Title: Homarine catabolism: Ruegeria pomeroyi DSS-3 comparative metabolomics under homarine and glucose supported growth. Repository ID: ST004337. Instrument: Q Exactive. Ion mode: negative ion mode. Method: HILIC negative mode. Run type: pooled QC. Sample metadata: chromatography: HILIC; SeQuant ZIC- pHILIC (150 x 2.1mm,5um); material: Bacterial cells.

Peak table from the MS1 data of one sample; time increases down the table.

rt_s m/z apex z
4 226.0538 4.1e5 1
4 83.0238 9.3e6 -
4 68.0129 8.3e6 -
4 109.0395 6.3e6 -
4 61.9871 5.6e6 -
4 98.0235 4.3e6 -
4 122.0348 3.9e6 -
4 66.0085 3.3e6 -
4 95.0238 2.8e6 -
4 96.0078 2.6e6 -
4 86.0235 2.5e6 -
4 99.0187 2.5e6 -
4 111.0188 2.5e6 -
4 125.0345 2.3e6 -
4 82.0286 2.1e6 -
4 108.0192 2.1e6 1
4 136.0505 2.1e6 -
4 72.9918 1.8e6 -
4 75.0075 1.8e6 -
4 137.0345 1.8e6 -
4 69.0082 1.7e6 -
4 113.0344 1.5e6 -
4 97.0395 1.4e6 -
4 110.0347 1.4e6 -
4 100.0027 1.3e6 -
4 114.0184 1.2e6 -
4 138.0298 1.1e6 -
4 124.0504 9.9e5 -
4 145.0509 8.8e5 -
4 84.0078 8.4e5 -
4 110.0235 8.4e5 -
4 112.0028 8.3e5 -
4 140.0455 8.1e5 -
4 97.0031 7.7e5 -
4 94.0286 7.5e5 -
4 72.0078 7.4e5 -
4 126.0297 7.0e5 -
4 131.0352 7.0e5 -
4 127.0501 6.7e5 -
4 141.0295 6.7e5 -
4 87.0075 6.1e5 -
4 96.9588 6.0e5 -
4 98.0347 5.9e5 -
4 111.0551 5.7e5 -
4 82.0398 5.4e5 -
4 85.9984 5.3e5 -
4 129.0294 5.2e5 -
4 115.0137 5.1e5 -
4 112.0392 4.9e5 -
4 126.0185 4.7e5 -
4 127.0138 4.6e5 -
4 85.0394 4.5e5 -
4 88.0027 4.4e5 -
4 124.0141 4.3e5 -
4 100.0391 4.3e5 -
4 102.0184 4.1e5 -
4 94.9793 3.0e6 -
4 80.9639 2.0e6 -
4 61.9952 1.6e6 -
4 74.0235 1.3e6 -
4 283.2642 1.2e6 -
4 62.9961 1.2e6 -
4 81.0445 1.2e6 -
4 101.0231 9.2e5 -
4 255.2328 8.2e5 -
6 73.0157 2.6e6 -
7 85.9983 1.4e7 -
7 85.0031 4.7e5 -
7 114.9351 4.2e5 -
7 283.2641 1.4e7 1
7 255.2328 8.1e6 1
7 61.9871 6.4e6 -
7 116.9273 3.2e6 -
7 135.9440 1.7e6 1
7 96.9588 9.8e5 -
7 66.0085 7.7e5 -
7 98.0235 7.5e5 -
7 80.9639 8.3e5 -
8 83.0238 9.9e5 -
8 65.0132 5.3e5 -
9 106.0398 3.9e6 1
9 91.0289 4.5e5 -
9 80.9639 6.6e5 -
10 109.0395 5.9e5 -
10 82.0398 4.3e5 1
12 80.9639 5.2e5 -
17 156.0114 2.9e6 -
23 91.0288 4.7e5 -
26 61.9870 1.2e6 -
27 107.0350 6.1e5 -
27 91.0288 4.1e5 -
30 91.0288 4.1e5 -
41 61.9870 9.9e5 -
44 61.9870 1.0e6 -
50 61.9870 1.1e6 -
52 109.0394 4.3e5 -
58 61.9870 9.8e5 -
61 109.0394 4.2e5 -
70 61.9870 1.2e6 -
75 298.9426 4.3e5 -
77 61.9870 1.1e6 -
78 107.0350 5.7e5 1
78 109.0394 4.6e5 -
80 61.9870 1.1e6 -
85 109.0394 4.6e5 -
85 223.0193 5.1e5 -
88 157.1224 7.8e5 -
91 143.1066 7.9e5 1
93 61.9870 1.1e6 -
97 61.9870 1.2e6 -
98 129.0909 1.1e6 -
100 61.9870 1.2e6 -
100 212.0743 2.5e7 1
102 61.9870 1.2e6 -
103 107.0350 9.1e5 1
103 132.0555 4.5e5 -
103 109.0394 4.5e5 1
109 61.9870 1.2e6 -
110 149.0597 1.3e6 -
110 61.9870 1.1e6 -
111 115.0752 4.9e6 1
117 61.9870 1.0e6 -
119 109.0394 4.5e5 -
121 149.0758 5.2e5 -
126 61.9870 1.2e6 -
128 61.9870 1.1e6 -
128 167.0865 7.8e5 -
130 101.0595 1.4e6 -
130 98.9477 5.3e5 -
133 91.0208 1.2e6 -
133 209.0449 1.0e6 1
134 121.0282 3.3e6 1
134 357.0613 7.0e5 1
134 178.0263 6.7e5 2
134 106.0398 6.0e6 1
134 107.0350 2.1e6 1
134 132.0555 1.3e6 1
134 109.0394 1.1e6 1
134 121.0507 8.3e5 -
134 91.0288 7.8e5 1
134 82.0397 6.0e5 1
134 120.0555 5.6e5 -
134 145.0509 5.0e5 1
134 133.0509 4.6e5 -
134 163.0615 4.3e5 1
134 134.0348 4.2e5 -
134 118.0398 4.2e5 -
136 233.0661 5.0e5 1
136 87.0438 4.5e5 1
136 107.0350 9.5e5 -
136 109.0394 6.2e5 -
139 61.9870 1.6e6 -
139 75.0075 9.6e5 1
139 166.0534 9.0e5 -
142 61.9870 1.1e6 -
144 61.9870 1.1e6 -
145 61.9870 1.1e6 -
147 61.9870 1.1e6 -
147 124.9902 6.3e5 -
148 61.9870 1.1e6 -
154 61.9870 1.1e6 -
157 61.9870 1.1e6 -
160 61.9870 1.1e6 -
165 83.0237 6.0e5 1
166 61.9870 1.2e6 -
167 61.9870 1.1e6 -
168 83.0237 6.2e5 -
170 107.0350 8.8e5 1
170 109.0394 5.8e5 -
170 132.0555 4.4e5 1
170 82.0397 4.2e5 -
172 61.9870 1.1e6 -
172 83.0237 6.7e5 -
177 61.9870 1.1e6 -
178 61.9870 1.1e6 -
182 75.0074 7.6e5 -
185 129.0595 4.1e6 1
185 61.9951 4.0e6 -
185 62.9960 3.1e6 1
185 61.9870 2.0e6 -
185 75.0074 1.5e6 -
185 81.0445 1.4e6 -
185 98.9477 4.8e5 -
186 107.0350 9.5e5 1
186 132.0555 5.1e5 -
188 107.0350 7.3e5 -
188 109.0394 4.9e5 -
188 61.9870 1.1e6 -
190 61.9870 1.1e6 -
195 61.9870 1.1e6 -
197 61.9870 1.2e6 -
202 61.9870 1.0e6 -
203 186.0061 4.9e5 -
204 61.9870 1.0e6 -
208 61.9870 1.0e6 -
214 61.9870 1.0e6 -
214 82.9528 5.2e5 -
215 75.0074 8.4e5 -
218 61.9870 1.0e6 -
220 106.0397 3.3e6 1
220 107.0350 5.5e5 1
220 109.0394 4.8e5 -
220 83.0238 8.6e5 1
220 91.0288 4.3e5 1
221 61.9870 1.1e6 -
223 61.9870 1.0e6 -
224 61.9870 1.1e6 -
231 61.9870 1.1e6 -
235 172.9570 1.5e6 -
235 154.9463 5.0e5 -
241 61.9870 1.2e6 -
242 107.0350 4.8e5 -
242 109.0394 4.6e5 -
243 61.9870 1.2e6 -
253 107.0350 4.1e5 1
254 62.9841 7.4e5 -
255 62.9841 9.3e5 -
257 62.9841 1.2e6 -
262 107.0350 4.2e5 -
264 62.9841 2.0e6 -
264 61.9870 1.1e7 1
267 106.0398 2.8e6 -
272 179.0865 9.0e5 -
276 83.0238 6.4e5 -
292 61.9870 1.4e6 -
294 103.0387 1.2e6 -
295 134.0460 1.0e6 -
296 61.9870 1.3e6 -
297 75.0075 8.2e5 -
297 83.0237 7.0e5 -
297 107.0350 4.5e5 1
298 106.0397 2.4e6 -
300 61.9870 1.3e6 -
301 75.0074 7.7e5 -
305 61.9870 1.3e6 -
309 61.9870 1.1e6 -
312 61.9870 1.2e6 -
315 61.9870 1.1e6 -
317 83.0238 6.1e5 -
317 61.9870 1.2e6 -
318 107.0350 5.3e5 1
318 109.0394 4.1e5 1
321 61.9870 1.1e6 -
324 61.9870 1.1e6 -
329 154.9463 5.3e5 -
330 61.9870 1.1e6 -
332 75.0074 7.1e5 -
332 61.9870 1.1e6 -
335 106.0398 3.6e6 1
335 107.0350 2.1e6 1
335 61.9870 1.9e6 -
335 83.0238 1.1e6 1
335 109.0394 1.0e6 1
335 121.0507 8.1e5 -
335 75.0075 7.4e5 -
335 82.0398 7.2e5 -
335 132.0556 7.0e5 1
335 91.0289 4.7e5 -
335 145.0509 4.4e5 -
344 61.9870 1.1e6 -
350 107.0350 4.7e5 -
356 61.9870 1.1e6 -
356 75.0075 6.5e5 -
360 106.0398 2.4e6 1
360 107.0350 4.3e5 -
365 75.0075 6.9e5 -
369 61.9870 1.2e6 -
382 154.9463 5.9e5 -
390 61.9870 1.6e6 -
390 75.0075 7.3e5 -
399 61.9870 1.6e6 -
401 107.0350 2.1e6 1
401 109.0394 7.5e5 -
401 132.0555 7.3e5 -
401 121.0507 5.9e5 -
401 133.0508 4.6e5 -
401 120.0555 4.4e5 -
403 106.0398 4.3e6 1
403 107.0350 2.9e6 1
403 83.0238 2.7e6 1
403 109.0394 1.7e6 1
403 82.0397 1.6e6 -
403 121.0507 1.2e6 -
403 132.0555 7.4e5 1
403 66.0085 7.3e5 -
403 91.0288 5.8e5 -
403 145.0509 5.8e5 1
403 68.0129 4.6e5 -
403 136.0505 4.5e5 -
403 163.0616 4.1e5 -
407 106.0398 3.3e6 1
407 107.0350 2.5e6 1
407 109.0394 8.5e5 1
407 132.0556 7.2e5 1
407 121.0507 5.5e5 -
407 120.0555 4.2e5 -
407 145.0509 4.2e5 -
407 83.0238 6.6e5 -
432 128.0341 9.9e5 -
434 61.9870 2.0e6 -
436 126.9969 1.6e6 -
442 106.0398 1.0e7 1
442 107.0350 6.2e6 -
442 109.0394 3.7e6 1
442 83.0238 3.5e6 1
442 82.0398 3.2e6 -
442 132.0555 2.8e6 1
442 121.0507 2.7e6 -
442 145.0509 2.6e6 -
442 91.0289 1.6e6 -
442 81.0445 1.4e6 -
442 131.0351 1.2e6 -
442 120.0555 1.2e6 -
442 134.0348 1.2e6 -
442 148.0505 1.1e6 -
442 66.0085 1.0e6 -
442 133.0508 1.0e6 -
442 136.0505 9.6e5 -
442 118.0398 8.8e5 -
442 135.0664 8.4e5 -
442 157.0509 8.2e5 -
442 163.0615 8.1e5 -
442 92.0241 7.2e5 -
442 150.0662 7.1e5 -
442 123.0551 7.0e5 -
442 147.0665 7.0e5 -
442 108.0554 7.0e5 -
442 159.0666 6.9e5 -
442 171.0667 6.8e5 -
442 124.0504 6.8e5 -
442 68.0129 6.6e5 -
442 134.0712 6.3e5 -
442 95.0238 6.1e5 -
442 175.0616 6.0e5 -
442 130.0399 5.9e5 -
442 105.0445 5.7e5 -
442 138.0661 4.8e5 -
442 200.0934 4.6e5 -
442 160.0618 4.6e5 -
442 162.0663 4.6e5 -
442 146.0713 4.5e5 -
444 61.9870 1.9e6 -
444 76.9687 1.7e6 -
444 75.0075 9.9e5 -
444 95.9788 7.4e5 -
444 96.9761 4.9e5 -
444 172.9570 2.5e6 -
444 154.9463 8.3e5 -
445 107.0350 9.9e5 -
446 106.0398 6.0e6 1
446 107.0350 4.8e6 1
446 83.0238 2.9e6 1
446 109.0395 2.7e6 1
446 82.0398 2.4e6 -
446 121.0508 2.2e6 -
446 132.0556 1.9e6 1
446 145.0509 1.6e6 -
446 91.0289 1.2e6 -
446 66.0085 9.2e5 -
446 134.0348 8.1e5 -
446 120.0555 7.9e5 -
446 131.0352 7.8e5 -
446 148.0506 7.4e5 -
446 136.0505 6.7e5 -
446 133.0508 6.7e5 -
446 163.0616 6.4e5 -
446 135.0665 6.0e5 -
446 122.0348 5.6e5 -
446 118.0399 5.5e5 -
446 68.0129 5.4e5 -
446 171.0667 5.3e5 -
446 95.0238 5.0e5 -
446 124.0504 4.8e5 -
446 92.0241 4.8e5 -
446 150.0662 4.8e5 -
446 147.0665 4.7e5 -
446 123.0552 4.7e5 -
446 175.0616 4.7e5 -
446 157.0510 4.5e5 -
446 108.0554 4.5e5 -
446 159.0666 4.5e5 -
453 106.0398 4.0e6 1
453 107.0350 2.6e6 1
453 132.0556 1.4e6 -
453 109.0394 1.3e6 1
453 121.0507 1.1e6 -
453 145.0509 7.7e5 -
453 82.0398 7.1e5 -
453 91.0289 6.1e5 -
453 133.0508 5.7e5 -
453 134.0348 4.8e5 -
453 120.0555 4.8e5 -
453 148.0506 4.7e5 -
453 118.0398 4.7e5 -
453 163.0615 4.6e5 -
453 131.0351 4.2e5 -
453 136.0505 4.1e5 -
466 140.9182 1.1e6 -
467 106.0398 5.7e6 1
467 107.0350 2.8e6 -
